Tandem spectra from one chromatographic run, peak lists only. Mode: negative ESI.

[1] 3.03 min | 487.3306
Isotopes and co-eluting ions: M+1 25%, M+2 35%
**w (up to 5%)** 196.035	451.328
**m (5 to 20%)** 478.287
**vs (over 50%)** 281.245

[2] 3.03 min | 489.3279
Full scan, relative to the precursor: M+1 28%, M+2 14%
**m (5 to 20%)** 278.101	292.885	327.880	333.091	337.824	340.213
**s (20 to 50%)** 59.011	106.986	122.981	139.992	179.016	180.036	214.196	277.106	292.224	298.140	423.157	429.171	435.169	435.304	439.277	445.140	451.328	453.181	453.301	485.788
**vs (over 50%)** 152.002	487.307

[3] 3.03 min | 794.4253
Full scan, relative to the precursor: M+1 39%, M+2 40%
**w (up to 5%)** 224.073	684.361
**m (5 to 20%)** 714.369	728.383
**s (20 to 50%)** 227.201	758.398
**vs (over 50%)** 452.278

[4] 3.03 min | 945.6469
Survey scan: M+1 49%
**w (up to 5%)** 281.250	452.266	477.252	479.287	480.275	684.372	714.350	728.383
**m (5 to 20%)** 466.300	758.406	794.373
**vs (over 50%)** 478.293

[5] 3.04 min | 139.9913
**w (up to 5%)** 76.021
**vs (over 50%)** 95.936

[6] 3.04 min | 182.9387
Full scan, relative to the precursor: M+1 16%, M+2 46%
**w (up to 5%)** 41.004	41.999	44.004	45.990	51.024	59.014	68.023	68.994	73.031	79.957	94.982	97.028	97.930	109.021	111.013	112.989	121.057	135.036	144.950	153.009	165.042	168.030	180.895
**m (5 to 20%)** 40.021	122.974	136.937
**vs (over 50%)** 61.989

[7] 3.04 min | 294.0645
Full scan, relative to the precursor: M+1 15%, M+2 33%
**s (20 to 50%)** 71.993	72.992	98.027	110.030	112.044	125.013	126.016	130.887	155.018	165.029	168.050	170.891	180.040	190.002	197.053	202.066	210.058	221.158	234.097	258.081
**vs (over 50%)** 41.997	59.016	100.041	111.016	139.987	152.002	153.002	222.154

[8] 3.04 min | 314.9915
**w (up to 5%)** 59.016	61.986	79.960	80.968	106.984	176.038	223.031
**m (5 to 20%)** 95.932	255.229
**s (20 to 50%)** 139.982
**vs (over 50%)** 152.001

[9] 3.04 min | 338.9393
**w (up to 5%)** 59.014	63.964	76.023	152.006
**m (5 to 20%)** 95.936	108.016	122.971	198.951	230.930	274.981
**vs (over 50%)** 139.982

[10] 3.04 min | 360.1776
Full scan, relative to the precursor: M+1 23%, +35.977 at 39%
**s (20 to 50%)** 58.027	59.014	60.994	63.957	94.031	95.932	98.932	99.058	115.918	119.947	122.970	124.013	132.043	133.011	134.973	136.003	137.072	187.119	197.152	202.018	217.000	274.166
**vs (over 50%)** 61.986	74.025	139.985	143.126	226.105	274.976

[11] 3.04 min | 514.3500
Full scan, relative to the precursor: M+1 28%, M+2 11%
**w (up to 5%)** 125.006	139.075
**m (5 to 20%)** 255.229	317.204	367.198	440.264	464.324
**vs (over 50%)** 61.989

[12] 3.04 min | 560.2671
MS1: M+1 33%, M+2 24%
**m (5 to 20%)** 92.934	127.052	139.983	152.002	155.076	181.059	196.034	198.094	199.064	255.231	281.255	298.132	301.224	337.151	346.977	348.104	351.168	431.197	440.276	464.300	478.487	498.259	500.212	516.229	524.217
**s (20 to 50%)** 61.988	478.299
**vs (over 50%)** 369.177

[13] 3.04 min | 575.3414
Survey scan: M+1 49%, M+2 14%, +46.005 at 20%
**w (up to 5%)** 134.898	139.980	152.008	276.211	281.257	369.188	412.849	477.273	478.290	501.269	523.345	560.214
**m (5 to 20%)** 79.958	94.982
**vs (over 50%)** 122.976

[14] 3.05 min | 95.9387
**s (20 to 50%)** 60.969	63.967	68.017	77.975
**vs (over 50%)** 50.006	79.962

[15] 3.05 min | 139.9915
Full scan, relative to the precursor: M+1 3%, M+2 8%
**vs (over 50%)** 95.934

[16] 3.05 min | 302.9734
**w (up to 5%)** 96.945
**m (5 to 20%)** 95.936
**vs (over 50%)** 139.985

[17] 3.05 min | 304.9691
**w (up to 5%)** 96.942	98.935	100.043	152.001
**m (5 to 20%)** 95.933	97.934
**vs (over 50%)** 139.985	141.981

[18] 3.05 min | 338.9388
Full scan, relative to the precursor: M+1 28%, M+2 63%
**w (up to 5%)** 61.985	63.965	73.043	80.969	95.939	96.936	98.024	108.017	109.030	112.992	115.053	117.069	122.967	127.049	135.014	138.056	138.972	141.981	193.032	195.950	196.868	196.970	198.959	217.007
**m (5 to 20%)** 59.016	230.925	274.974
**vs (over 50%)** 139.982

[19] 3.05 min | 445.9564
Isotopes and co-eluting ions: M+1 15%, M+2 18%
**w (up to 5%)** 59.016	63.964	76.022	87.006	98.936	106.981	116.015	122.978	124.969	125.076	140.989	185.085	187.073	197.020	197.958	199.134	208.006	222.995	243.199	386.237	408.102	444.242
**m (5 to 20%)** 61.990	95.930	151.997	375.133
**s (20 to 50%)** 141.977
**vs (over 50%)** 139.987

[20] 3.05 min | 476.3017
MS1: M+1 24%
**w (up to 5%)** 78.958	277.216	278.220
**m (5 to 20%)** 139.987	196.036	214.048
**vs (over 50%)** 279.234

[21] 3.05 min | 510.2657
**w (up to 5%)** 61.991	95.937	122.979	253.987	277.213	347.205	436.287	450.308	474.312
**m (5 to 20%)** 196.034	279.239	476.276
**s (20 to 50%)** 255.229	452.272
**vs (over 50%)** 139.985

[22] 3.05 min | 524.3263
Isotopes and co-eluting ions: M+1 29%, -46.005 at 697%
**w (up to 5%)** 61.988	96.963	122.974	126.900	128.036	132.987	136.072	141.850	141.979	191.117
**m (5 to 20%)** 59.017	98.024	153.982	224.073	242.072	249.192	255.233	430.170	436.289	448.193	452.272	461.231	488.365	492.174	510.209
**s (20 to 50%)** 139.985
**vs (over 50%)** 225.185	450.266

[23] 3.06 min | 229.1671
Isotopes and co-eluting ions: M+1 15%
**s (20 to 50%)** 43.018	57.032	66.036	67.020	72.086	73.029	80.915	82.071	82.963	85.017	92.994	98.023	98.954	101.014	108.022	112.078	124.980	125.084	126.925	129.105	140.081	168.140	170.126	175.018	183.064
**vs (over 50%)** 59.014	116.078	185.165

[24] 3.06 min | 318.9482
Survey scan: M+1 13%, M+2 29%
**w (up to 5%)** 67.031	68.995	74.027	80.966	85.029	91.038	96.943	100.045	100.931	112.017	113.037	114.019	137.072	140.126	140.999	153.035	161.006	162.071	168.043
**m (5 to 20%)** 61.990	76.022	95.933	176.976	180.072	256.085
**s (20 to 50%)** 59.014
**vs (over 50%)** 57.976	139.988

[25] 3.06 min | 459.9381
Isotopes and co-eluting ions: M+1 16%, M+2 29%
**m (5 to 20%)** 61.985	94.924	95.937	96.960	98.021	99.059	122.970	126.904	140.991	141.971	151.020	151.994	157.032	159.028	167.019	184.919	185.154	197.942	200.051	241.002	257.227	267.104	271.198	276.909	280.257	280.784	353.125
**vs (over 50%)** 139.985

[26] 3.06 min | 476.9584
**m (5 to 20%)** 74.021	94.976	130.084	140.991	163.090	169.090	187.109	192.956	262.926	273.989	277.202	278.228	293.901
**s (20 to 50%)** 59.015	104.034	122.976	208.139	276.171	279.241	280.233	304.973	390.241	415.285
**vs (over 50%)** 139.982	261.913	368.929	369.931	447.263

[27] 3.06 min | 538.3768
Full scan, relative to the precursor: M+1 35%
**m (5 to 20%)** 139.985	147.081	169.046	171.889	196.037	200.045	208.073	210.934	221.094	256.249	256.918	259.322	275.991	278.230	279.227	280.231	335.216	453.277	459.227	463.440	479.268
**s (20 to 50%)** 59.018	85.998	415.265	447.263	477.280
**vs (over 50%)** 255.234	464.321

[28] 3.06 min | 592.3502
**w (up to 5%)** 61.984	92.929	95.941	122.973	134.862	138.920	151.990	154.003	181.041	206.028	215.991	230.159	242.074	247.027	251.084	254.088	293.177	354.179	392.184	472.185	538.251	556.124
**m (5 to 20%)** 317.222	464.315	518.253	532.237
**s (20 to 50%)** 542.266
**vs (over 50%)** 139.982

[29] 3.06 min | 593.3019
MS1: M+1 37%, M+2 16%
**w (up to 5%)** 95.934
**m (5 to 20%)** 452.266
**vs (over 50%)** 139.985

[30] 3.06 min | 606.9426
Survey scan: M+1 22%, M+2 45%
**m (5 to 20%)** 63.963	122.971	134.891	148.864	153.872	153.977	165.002	244.929	249.874	285.858	287.974	289.810	290.950	309.144	315.881	324.064	343.086	371.681	371.841	443.925	452.272	496.949	501.197	543.291	571.177	593.196
**vs (over 50%)** 139.985	302.956

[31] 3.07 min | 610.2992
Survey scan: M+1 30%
**m (5 to 20%)** 94.932	97.931	113.070	120.008	139.990	141.987	142.979	156.989	157.866	196.033	213.906	237.983	294.005	302.971	382.980	433.157	438.261	452.260	460.960	461.929	471.953	490.227	494.168	514.137	536.284	592.276
**s (20 to 50%)** 312.010
**vs (over 50%)** 550.247

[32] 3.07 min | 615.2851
**m (5 to 20%)** 76.018	95.933	140.979	152.985	171.005	238.992	294.000	312.022	315.996	338.228	449.021	452.278	452.828	453.008	455.230	466.877	473.104	474.257	490.246	541.265	550.250	555.150	555.279	563.318	579.226	597.183	610.349
**vs (over 50%)** 139.983

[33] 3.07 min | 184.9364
**w (up to 5%)** 68.999	85.031	97.105	126.903	138.936	143.061
**m (5 to 20%)** 63.994
**vs (over 50%)** 61.988

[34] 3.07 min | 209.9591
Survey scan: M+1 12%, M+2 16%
**w (up to 5%)** 41.004	42.000	67.018	78.989	79.960	81.956	87.005	88.039	93.999	98.027	106.981	108.043	109.032	111.053	122.027	124.033	126.005	126.998	134.029	136.039	137.043	138.020	146.016	163.958
**m (5 to 20%)** 121.054	148.032	151.999
**vs (over 50%)** 61.990

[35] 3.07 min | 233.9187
**s (20 to 50%)** 59.015	61.989	65.015	68.016	78.923	80.966	81.950	85.037	86.002	95.939	98.031	99.026	100.038	103.030	109.923	118.997	119.933	125.917	126.893	127.053	140.898	141.120	146.031	147.045	148.035	162.042	168.897
**vs (over 50%)** 139.988

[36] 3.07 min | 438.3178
**w (up to 5%)** 61.989	78.959	140.010	152.995	214.052	349.204
**m (5 to 20%)** 196.037
**vs (over 50%)** 241.215

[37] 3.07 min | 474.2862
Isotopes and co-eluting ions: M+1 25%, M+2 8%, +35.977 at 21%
**w (up to 5%)** 122.976	152.993	214.050
**m (5 to 20%)** 196.037	241.213
**vs (over 50%)** 277.218

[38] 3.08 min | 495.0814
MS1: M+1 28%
**m (5 to 20%)** 124.982	201.026	229.007	245.010	257.042
**s (20 to 50%)** 59.014	139.983	177.024	205.015	207.032	247.023	285.036	289.031	329.031	355.034	389.073	407.073	438.285	449.039	451.054	459.329
**vs (over 50%)** 163.002	165.015	287.021	325.041	369.031	467.050	477.046

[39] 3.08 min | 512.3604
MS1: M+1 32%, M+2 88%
**w (up to 5%)** 315.190
**m (5 to 20%)** 59.015	213.188	452.332
**vs (over 50%)** 438.294

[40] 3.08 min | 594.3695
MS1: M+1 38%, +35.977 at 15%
**m (5 to 20%)** 59.012	89.948	98.935	116.066	118.967	123.975	139.988	141.018	141.979	145.126	152.999	213.184	317.217	319.212	349.212	447.197	452.329	473.918	474.199	514.179	535.250	542.282	544.313	558.287
**s (20 to 50%)** 295.223	534.255
**vs (over 50%)** 438.300	520.309

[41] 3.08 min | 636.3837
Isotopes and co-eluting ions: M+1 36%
**m (5 to 20%)** 139.980	295.235	317.207	321.894	328.096	361.233	495.118	512.179	516.230	518.192	518.653	520.299	520.780	524.175	528.263	532.263	534.258	536.225	539.057	544.323	554.236	558.283	576.223	586.295	600.305	618.249
**s (20 to 50%)** 337.233
**vs (over 50%)** 562.305

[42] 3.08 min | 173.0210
**s (20 to 50%)** 41.998	53.022	57.034	57.975	59.991	80.916	85.072	109.038	121.030	130.044	131.088	136.942	146.024	154.945
**vs (over 50%)** 59.015

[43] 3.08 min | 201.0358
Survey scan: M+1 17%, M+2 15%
**w (up to 5%)** 42.000
**vs (over 50%)** 59.014

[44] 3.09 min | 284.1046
**s (20 to 50%)** 41.998	57.974	63.992	79.951	80.967	85.026	98.023	100.038	101.019	106.072	106.999	112.041	116.081	119.031	127.044	128.050	137.000	137.990	150.029	152.020	152.941	158.040
**vs (over 50%)** 59.015	71.014	83.050	96.958	102.058	160.041

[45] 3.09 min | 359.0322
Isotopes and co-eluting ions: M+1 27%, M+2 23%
**m (5 to 20%)** 61.005	61.991	69.042	83.045	97.040	99.930	100.992	112.988	115.039	119.973	122.979	124.046	124.924	139.983	141.056	142.933	146.048	158.996	194.989	212.134	222.014	229.020	269.112
**s (20 to 50%)** 126.908	173.014	201.020
**vs (over 50%)** 59.014	217.005

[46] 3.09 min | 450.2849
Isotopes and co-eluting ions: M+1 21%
**w (up to 5%)** 122.974
**s (20 to 50%)** 196.035
**vs (over 50%)** 253.217

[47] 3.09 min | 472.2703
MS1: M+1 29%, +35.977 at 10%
**m (5 to 20%)** 78.960	94.925	100.006	118.977	122.973	131.043	139.987	149.095	152.988	168.915	177.166	191.113	195.046	204.112	205.005	224.077	232.020	236.092	254.034	258.111	263.095	276.014
**s (20 to 50%)** 196.042	214.042	231.210	450.251
**vs (over 50%)** 253.212	275.196

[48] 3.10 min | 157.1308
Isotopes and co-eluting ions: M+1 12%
**w (up to 5%)** 41.005	61.993	67.031	69.000	76.967	78.958	95.031	112.050	112.924	114.030
**m (5 to 20%)** 61.020
**vs (over 50%)** 59.014

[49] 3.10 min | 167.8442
**w (up to 5%)** 40.017	66.031	79.024	81.952	108.983
**vs (over 50%)** 132.868

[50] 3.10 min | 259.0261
**m (5 to 20%)** 42.000	73.011	80.919	83.055	99.045	110.061	112.020	118.964	124.052	132.872	132.990	138.969	140.989	142.903	152.034	153.040	154.899	156.975	158.023	158.968	162.030	162.968	167.868	198.989
**s (20 to 50%)** 59.012	222.842
**vs (over 50%)** 96.963	199.170

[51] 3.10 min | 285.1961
**w (up to 5%)** 83.055	143.078	257.003
**s (20 to 50%)** 225.158
**vs (over 50%)** 59.014

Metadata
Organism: Haliotis discus hannai
Instrument: ABI Sciex 5600 TripleTOF
Preparation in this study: Hepatopancreas of three pooled abalones ground in liquid nitrogen, extracted with methanol:acetonitrile:water 2:2:1, dried and reconstituted; HILIC UHPLC (BEH Amide) on TripleTOF 6600, positive and negative mode.
Study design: Juvenile Pacific abalone were acclimated at 10 °C or 30 °C for 62 days, then exposed to acute 31 °C heat stress. Hepatopancreas metabolomes were compared before and after heat exposure to study metabolic adaptation to heat.
Acclimation: 30 °C for 62 days
Treatment: 31 °C acute heat for 3 hours
Material: hepatopancreas
Method: negative ion mode, HILIC
Dataset: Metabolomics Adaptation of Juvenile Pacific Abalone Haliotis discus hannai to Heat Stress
